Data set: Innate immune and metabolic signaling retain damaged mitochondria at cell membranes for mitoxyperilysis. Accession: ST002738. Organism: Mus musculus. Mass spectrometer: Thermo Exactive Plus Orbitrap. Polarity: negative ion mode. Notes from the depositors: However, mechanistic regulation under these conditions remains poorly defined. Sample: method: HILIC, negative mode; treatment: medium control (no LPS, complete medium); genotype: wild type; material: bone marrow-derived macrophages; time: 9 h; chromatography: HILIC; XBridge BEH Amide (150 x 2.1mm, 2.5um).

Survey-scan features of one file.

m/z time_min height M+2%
403.000 17.59 1.9e5 -
319.039 17.59 1.8e5 -
304.883 17.59 6.2e4 -
861.059 17.63 3.6e5 -
140.973 17.63 3.5e5 -
161.046 17.63 9.4e4 -
313.982 17.63 7.6e4 -
509.016 17.66 7.7e5 -
405.032 17.66 5.8e5 -
272.089 17.66 5.5e5 -
613.004 17.66 5.1e5 -
892.555 17.66 3.8e5 -
361.996 17.66 3.5e5 -
82.003 17.66 3.4e5 -
386.017 17.66 2.4e5 -
591.020 17.66 2.3e5 -
141.062 17.66 2.3e5 -
255.110 17.66 2.1e5 -
418.184 17.66 9.1e4 -
140.982 17.66 8.6e4 -
530.998 17.70 6.3e5 -
232.094 17.70 5.1e5 -
695.008 17.70 4.6e5 -
851.554 17.70 3.9e5 -
777.011 17.70 3.7e5 -
553.999 17.70 3.1e5 -
246.042 17.70 3.0e5 -
314.097 17.70 2.7e5 -
718.007 17.70 2.7e5 -
261.986 17.70 2.1e5 -
810.549 17.70 2.1e5 -
448.995 17.70 2.0e5 -
319.094 17.70 1.8e5 -
859.015 17.70 1.8e5 -
87.009 17.70 9.6e4 -
141.050 17.70 6.3e4 -
893.052 17.74 1.9e5 -
649.011 17.74 1.9e5 -
485.003 17.74 1.8e5 -
562.126 17.78 7.9e5 -
